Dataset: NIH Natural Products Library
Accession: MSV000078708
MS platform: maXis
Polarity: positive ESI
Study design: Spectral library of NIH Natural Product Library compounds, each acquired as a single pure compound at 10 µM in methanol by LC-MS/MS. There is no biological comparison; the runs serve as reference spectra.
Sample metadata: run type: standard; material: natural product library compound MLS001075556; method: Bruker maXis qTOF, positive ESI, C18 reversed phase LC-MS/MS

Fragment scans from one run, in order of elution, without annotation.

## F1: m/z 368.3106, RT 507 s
366.2121: 100 | 217.1644: 51 | 366.3149: 51 | 265.1015: 46 | 328.1341: 45 | 324.3201: 43 | 346.6524: 39 | 325.3316: 37 | 127.1018: 20 | 268.8282: 17 | 357.1283: 14 | 284.2867: 12

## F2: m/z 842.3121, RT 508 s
346.1636: 100 | 328.1526: 92 | 318.1652: 65 | 783.5895: 60 | 282.1517: 56 | 610.4107: 53 | 272.1650: 51 | 723.5308: 48 | 621.3632: 47 | 213.0572: 43 | 362.9264: 42 | 671.4131: 42 | 300.1595: 39 | 319.1719: 39 | 386.1558: 35 | 559.3214: 35 | 285.1597: 34 | 669.1082: 33 | 137.0683: 31 | 168.0980: 31 | 252.8670: 31 | 297.0910: 31 | 307.2041: 30 | 195.7855: 29 | 301.1635: 29 | 353.0738: 29 | 357.1431: 29 | 537.3251: 29

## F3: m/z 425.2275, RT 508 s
379.2139: 100 | 181.0522: 91 | 423.2824: 91 | 189.0029: 87 | 185.8911: 85 | 196.1198: 79 | 356.9437: 74 | 135.0000: 62 | 369.1581: 62 | 372.4540: 60 | 253.0189: 59 | 322.1407: 57 | 423.3432: 55 | 399.4444: 53 | 422.2103: 47 | 423.2006: 47 | 184.1071: 45 | 311.2955: 34

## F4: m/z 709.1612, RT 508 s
707.4846: 100 | 226.9444: 55 | 706.5013: 49 | 694.3519: 41 | 706.4510: 38 | 280.1506: 36 | 241.2091: 35 | 705.9641: 35 | 371.1492: 34 | 600.5433: 34 | 691.4443: 34 | 225.0837: 33 | 705.4354: 32 | 184.8821: 30 | 268.9585: 30 | 369.7816: 30 | 137.0123: 30 | 281.9992: 30 | 604.4369: 30 | 176.9833: 29 | 304.9234: 29 | 363.6948: 28 | 639.4054: 28 | 690.4660: 28 | 287.9696: 27 | 575.5063: 27 | 705.8577: 27 | 707.3344: 27

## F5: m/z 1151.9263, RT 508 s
226.9494: 100 | 430.0827: 60 | 243.9422: 56 | 329.9172: 56 | 355.0697: 53 | 359.0299: 52 | 174.9530: 49 | 530.2805: 49 | 306.8728: 48 | 442.1980: 48 | 210.0524: 47 | 489.0551: 47 | 679.8022: 47 | 242.0846: 45 | 553.1067: 45 | 950.6936: 45 | 131.9968: 44 | 225.0539: 44 | 282.0560: 44 | 608.0043: 44 | 191.0331: 43 | 207.0260: 43 | 300.9674: 43 | 429.0963: 43 | 639.1337: 43 | 225.0330: 42 | 350.0175: 42 | 373.0919: 42

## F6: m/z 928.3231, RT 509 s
451.2482: 100 | 869.5816: 93 | 926.6579: 93 | 870.6182: 91 | 226.9532: 87 | 869.6271: 81 | 227.9564: 79 | 390.1884: 74 | 868.5897: 69 | 758.4975: 62 | 538.3775: 61 | 231.1073: 59 | 925.6416: 58 | 300.0600: 54 | 871.6124: 54 | 296.1290: 53 | 243.9493: 51 | 259.1082: 50 | 306.0958: 50 | 809.6621: 50 | 191.0248: 48 | 540.3558: 48 | 203.0675: 47 | 503.8885: 46 | 437.8644: 45 | 792.7784: 45 | 169.1007: 44 | 245.0728: 44

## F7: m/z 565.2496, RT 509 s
563.3709: 100 | 226.9486: 60 | 158.9633: 43 | 563.4271: 36 | 451.2958: 23 | 282.2715: 17 | 159.9723: 15 | 209.1102: 15 | 311.3061: 13 | 493.2365: 13 | 562.4080: 13 | 562.2953: 12 | 452.3292: 12 | 515.5396: 12 | 252.8828: 11 | 481.2738: 11 | 363.8922: 11 | 509.6098: 11 | 563.2727: 11 | 529.3734: 11 | 370.7582: 10 | 561.3943: 10 | 173.0800: 9 | 543.2559: 9 | 278.1256: 9 | 532.3633: 9 | 562.6541: 9 | 343.8011: 8

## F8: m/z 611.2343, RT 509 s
609.3374: 100 | 135.0007: 45 | 588.3444: 32 | 283.2625: 30 | 158.9719: 26 | 255.2257: 26 | 384.3393: 25 | 172.0092: 24 | 357.1581: 23 | 607.2586: 23 | 609.0625: 23 | 284.2563: 22 | 576.8965: 22 | 176.0710: 21 | 226.9538: 21 | 268.9748: 21 | 608.7505: 21 | 200.9628: 20 | 132.9910: 20 | 204.9579: 20 | 322.8698: 20 | 401.9902: 20 | 463.3203: 20 | 149.0417: 19 | 240.9155: 19 | 585.3743: 19 | 328.1771: 18 | 356.0606: 18

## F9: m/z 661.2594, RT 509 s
225.0761: 100 | 207.0643: 51 | 489.3137: 46 | 601.4399: 45 | 161.0588: 42 | 549.3363: 35 | 179.0712: 32 | 189.0531: 22 | 377.1928: 21 | 602.4472: 20 | 226.0783: 19 | 133.0625: 18 | 550.3391: 14 | 437.2057: 11 | 197.0820: 11 | 658.5020: 11 | 490.3194: 10 | 551.3445: 9 | 378.2010: 9 | 208.0696: 8 | 243.0868: 8 | 659.4999: 7 | 438.2163: 7 | 265.0636: 7 | 546.3729: 6 | 162.0643: 6 | 105.0711: 6 | 547.3745: 5

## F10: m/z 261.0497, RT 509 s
233.1058: 100 | 259.1309: 53 | 201.0477: 51 | 222.8679: 48 | 126.9537: 47 | 230.0967: 47 | 218.0982: 45 | 203.0733: 43 | 197.8658: 40 | 245.1098: 39 | 248.1300: 38 | 134.0859: 22 | 257.8257: 21 | 249.1276: 20 | 257.7838: 13

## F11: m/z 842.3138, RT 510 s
300.1577: 100 | 783.5562: 98 | 346.1688: 96 | 670.4437: 88 | 785.5909: 71 | 610.4018: 65 | 279.0876: 61 | 226.9501: 51 | 297.0890: 48 | 328.1605: 48 | 347.1695: 45 | 782.5438: 43 | 301.1655: 42 | 318.1662: 41 | 498.2809: 40 | 272.1646: 39 | 368.8678: 39 | 254.1512: 38 | 176.1028: 36 | 611.4066: 36 | 364.1620: 33 | 476.8354: 32 | 618.4336: 32 | 226.1591: 32 | 177.0947: 31 | 206.1165: 31 | 264.1465: 30 | 301.1530: 30

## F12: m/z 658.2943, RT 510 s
225.0758: 100 | 601.4399: 56 | 207.0639: 45 | 377.1909: 37 | 489.3148: 33 | 549.3333: 31 | 161.0577: 31 | 179.0695: 27 | 189.0540: 24 | 656.4824: 18 | 602.4390: 16 | 133.0642: 15 | 437.2105: 14 | 546.3727: 13 | 550.3419: 9 | 197.0784: 9 | 490.3093: 9 | 135.0445: 8 | 105.0712: 7 | 325.0797: 7 | 547.3826: 7 | 243.0867: 6 | 162.0629: 5 | 544.3638: 5 | 226.0740: 5 | 305.1597: 5 | 176.0817: 5 | 432.2327: 4

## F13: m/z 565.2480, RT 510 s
563.3784: 100 | 150.9896: 16 | 366.3227: 13 | 226.9589: 13 | 299.3506: 13 | 563.5662: 13 | 160.0354: 12 | 173.0760: 12 | 409.7693: 12 | 562.4328: 12 | 281.2914: 11 | 534.9201: 11 | 129.9813: 11 | 422.2393: 11 | 158.9575: 11 | 163.8165: 11 | 372.1817: 10 | 534.2620: 10 | 189.0660: 10 | 515.0296: 10 | 111.1196: 10 | 451.3041: 10 | 452.3109: 9 | 562.8599: 9 | 348.6750: 9 | 551.4562: 9 | 562.5455: 9 | 338.8961: 9

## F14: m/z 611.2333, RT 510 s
283.2618: 100 | 609.3522: 68 | 609.4172: 44 | 255.2327: 42 | 441.2363: 42 | 589.0355: 42 | 287.1497: 41 | 207.1808: 40 | 564.9750: 40 | 218.9278: 38 | 282.2839: 38 | 184.8886: 37 | 231.9464: 36 | 129.9901: 35 | 339.1673: 35 | 590.0696: 35 | 284.2768: 34 | 285.0088: 34 | 169.0491: 32 | 297.0787: 32 | 267.0104: 31 | 197.2225: 30 | 221.0828: 30 | 543.2796: 30 | 549.4249: 30 | 576.3810: 30 | 372.2393: 30 | 456.8404: 30

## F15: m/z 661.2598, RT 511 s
225.0753: 100 | 179.0699: 62 | 601.4409: 60 | 161.0602: 51 | 207.0656: 51 | 489.3171: 47 | 549.3387: 43 | 377.1911: 28 | 602.4504: 28 | 189.0541: 26 | 133.0653: 23 | 490.3179: 15 | 550.3406: 15 | 658.5040: 13 | 226.0766: 12 | 162.0634: 10 | 659.5061: 10 | 208.0666: 10 | 243.0873: 9 | 151.0745: 9 | 437.2153: 9 | 105.0686: 9 | 265.0667: 8 | 180.0761: 8 | 603.4379: 7 | 434.2503: 6 | 197.0811: 5 | 252.8761: 5

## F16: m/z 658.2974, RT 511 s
225.0764: 100 | 601.4443: 70 | 207.0649: 59 | 179.0694: 42 | 489.3173: 36 | 161.0597: 30 | 549.3367: 26 | 189.0537: 24 | 377.1919: 20 | 656.4850: 16 | 133.0645: 16 | 546.3723: 12 | 602.4427: 11 | 544.3610: 11 | 550.3401: 10 | 226.0792: 10 | 243.0888: 10 | 437.2147: 9 | 490.3233: 7 | 151.0771: 6 | 105.0701: 5 | 325.0919: 5 | 163.0748: 5 | 378.1967: 5 | 208.0629: 5 | 370.2280: 5 | 190.0531: 5 | 322.1183: 5

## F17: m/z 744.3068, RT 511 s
251.0914: 100 | 252.0970: 43 | 159.0757: 43 | 205.0869: 29 | 233.0815: 28 | 269.1015: 26 | 403.2106: 25 | 223.0930: 22 | 709.3813: 21 | 688.5051: 21 | 189.0884: 19 | 234.0791: 18 | 161.0952: 17 | 687.4578: 17 | 187.0955: 16 | 207.1019: 15 | 684.5086: 15 | 575.3463: 15 | 460.2579: 15 | 632.4107: 14 | 666.5431: 14 | 572.3809: 14 | 573.3936: 14 | 653.3235: 14 | 685.5112: 14 | 598.7413: 14 | 193.0939: 13 | 480.4892: 13

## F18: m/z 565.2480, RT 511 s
563.3799: 100 | 451.3106: 18 | 158.9658: 17 | 226.9532: 16 | 204.2352: 14 | 560.3161: 14 | 282.2818: 12 | 547.3329: 12 | 311.1206: 12 | 544.8168: 11 | 452.2963: 10 | 459.2091: 10 | 562.3477: 10 | 156.0125: 10 | 562.3962: 10 | 310.3026: 9 | 382.2827: 9 | 141.0844: 9 | 422.1826: 9 | 488.3389: 9 | 509.4780: 9 | 311.3172: 8 | 527.4022: 8 | 364.8389: 8 | 562.5562: 8 | 275.1007: 8 | 527.0005: 8 | 215.1340: 8

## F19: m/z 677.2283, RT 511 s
642.4097: 100 | 270.9702: 98 | 354.2348: 93 | 594.5134: 90 | 235.1281: 86 | 226.9547: 81 | 197.1165: 80 | 518.4731: 80 | 675.5551: 76 | 257.9279: 75 | 371.1669: 75 | 674.9397: 75 | 219.7622: 71 | 216.9243: 68 | 222.0311: 68 | 291.2216: 66 | 556.6428: 66 | 629.4559: 66 | 174.9376: 64 | 307.1140: 64 | 440.2132: 64 | 466.2217: 64 | 471.1509: 64 | 321.3024: 63 | 439.1531: 59 | 517.4042: 59 | 299.1959: 58 | 320.8673: 58

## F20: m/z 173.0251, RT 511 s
160.1050: 100 | 159.0920: 66 | 156.0817: 35 | 130.0833: 32 | 145.0715: 30 | 157.0873: 28 | 144.0862: 24 | 128.0596: 22 | 158.0927: 12 | 115.0499: 9

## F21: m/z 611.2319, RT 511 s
609.3337: 100 | 149.0469: 46 | 283.2551: 43 | 255.2347: 38 | 355.0669: 37 | 607.9614: 36 | 271.9671: 35 | 270.9997: 34 | 609.4196: 34 | 165.0928: 32 | 285.2141: 32 | 607.3285: 32 | 437.2533: 32 | 608.7556: 31 | 207.0350: 30 | 254.9193: 30 | 576.8787: 30 | 225.0514: 30 | 285.0125: 28 | 184.9944: 27 | 576.3845: 27 | 345.9677: 26 | 608.2706: 26 | 142.0790: 25 | 608.5455: 25 | 609.0513: 25 | 607.9221: 25 | 129.9857: 24

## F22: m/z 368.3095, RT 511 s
310.1104: 100 | 137.1268: 98 | 184.8948: 86 | 186.1005: 86 | 324.3278: 77 | 111.9942: 61 | 260.1124: 61 | 313.1389: 52 | 354.9543: 11

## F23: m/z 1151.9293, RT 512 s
355.0733: 100 | 362.9265: 81 | 247.1590: 75 | 281.0581: 73 | 357.0686: 71 | 358.0734: 69 | 239.0968: 63 | 362.0222: 63 | 796.7638: 58 | 299.9986: 57 | 149.0493: 55 | 226.9485: 55 | 243.9374: 55 | 662.4717: 53 | 356.0762: 52 | 348.0067: 51 | 431.0784: 51 | 442.2910: 51 | 264.9917: 49 | 417.0416: 49 | 224.0612: 48 | 299.0667: 48 | 333.9464: 48 | 354.3134: 48 | 745.5802: 46 | 1020.4012: 46 | 469.9334: 45 | 665.9420: 45

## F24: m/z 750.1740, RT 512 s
709.3787: 100 | 710.3828: 47 | 711.3779: 47 | 693.3500: 21 | 712.3840: 15 | 695.3439: 12 | 694.3522: 10 | 251.0883: 7 | 653.3215: 6 | 654.3218: 4 | 696.3481: 4 | 233.0817: 3 | 333.0681: 3 | 713.3937: 3 | 521.2256: 3 | 631.4285: 3 | 315.0557: 2 | 748.5079: 2 | 747.4989: 2 | 632.4299: 2

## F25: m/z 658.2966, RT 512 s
225.0752: 100 | 207.0650: 55 | 601.4445: 50 | 161.0591: 33 | 489.3193: 30 | 549.3391: 22 | 377.1942: 21 | 189.0526: 20 | 179.0706: 17 | 656.4855: 17 | 602.4435: 16 | 151.0768: 12 | 133.0646: 11 | 197.0820: 10 | 490.3167: 10 | 437.2228: 9 | 226.0756: 8 | 544.3669: 8 | 163.0756: 8 | 432.2413: 8 | 243.0860: 8 | 434.2444: 7 | 546.3777: 6 | 488.3088: 5 | 162.0636: 5 | 547.3734: 5 | 145.0649: 5 | 165.0861: 5

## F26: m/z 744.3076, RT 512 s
251.0908: 100 | 223.0948: 30 | 269.1006: 29 | 205.0846: 27 | 709.3837: 25 | 319.1762: 24 | 572.3932: 23 | 233.0760: 22 | 687.4624: 21 | 688.5136: 20 | 742.5252: 19 | 252.0910: 18 | 742.4708: 18 | 659.4847: 17 | 633.4177: 17 | 460.2660: 16 | 635.3889: 15 | 137.0732: 14 | 311.2155: 13 | 191.1463: 13 | 603.3574: 13 | 184.8889: 12 | 493.3526: 12 | 503.2912: 12 | 388.8664: 11 | 393.1181: 11 | 632.4100: 11 | 95.0432: 11

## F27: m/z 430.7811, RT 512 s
158.9636: 100 | 429.2773: 94 | 362.3078: 71 | 311.3036: 66 | 384.1529: 62 | 312.3014: 61 | 428.3556: 51 | 312.3401: 48 | 249.1594: 43 | 121.0983: 42 | 132.1046: 42 | 260.0355: 42 | 160.9685: 39 | 184.8808: 34 | 118.0472: 33 | 371.2153: 33 | 334.1830: 32 | 399.2107: 32 | 394.1566: 24 | 311.9638: 21 | 368.4327: 21 | 226.9544: 19 | 281.9965: 6

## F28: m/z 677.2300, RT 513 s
675.4615: 100 | 675.4984: 95 | 430.2773: 67 | 495.2801: 66 | 642.4335: 62 | 387.2447: 57 | 371.1501: 54 | 161.0518: 52 | 227.9449: 52 | 504.3767: 52 | 379.3078: 50 | 527.3983: 49 | 411.3305: 48 | 542.3251: 47 | 544.1899: 47 | 200.9492: 46 | 537.4186: 46 | 651.9489: 46 | 607.3973: 45 | 642.9186: 45 | 675.4775: 43 | 643.4445: 42 | 207.1181: 41 | 265.9614: 41 | 311.2943: 41 | 605.3635: 41 | 325.1419: 40 | 96.9307: 39

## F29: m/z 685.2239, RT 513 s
107.9652: 100 | 543.7350: 98 | 682.5829: 87 | 243.9468: 84 | 226.9495: 79 | 401.2413: 79 | 391.3759: 76 | 683.5863: 76 | 679.1346: 74 | 516.3273: 73 | 206.1540: 71 | 323.2068: 71 | 553.3467: 71 | 636.4813: 69 | 439.3201: 68 | 621.3581: 68 | 633.4821: 68 | 331.2751: 66 | 373.1620: 66 | 644.6011: 66 | 391.2932: 65 | 515.3420: 65 | 573.9045: 65 | 682.0682: 65 | 326.9747: 63 | 413.2986: 63 | 533.0536: 63 | 207.0643: 61

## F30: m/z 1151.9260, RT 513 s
243.9406: 100 | 207.0274: 78 | 641.8249: 74 | 685.4406: 70 | 223.0736: 67 | 542.8722: 65 | 337.1767: 63 | 227.9509: 59 | 198.9635: 57 | 320.8674: 57 | 362.9293: 57 | 371.0964: 57 | 437.1952: 57 | 283.0570: 56 | 330.1530: 56 | 149.0465: 54 | 297.0860: 54 | 224.0682: 53 | 270.0046: 53 | 447.9219: 53 | 216.9126: 52 | 355.0718: 52 | 280.9080: 51 | 421.8270: 51 | 630.0854: 51 | 265.9541: 49 | 357.0647: 49 | 465.2264: 49
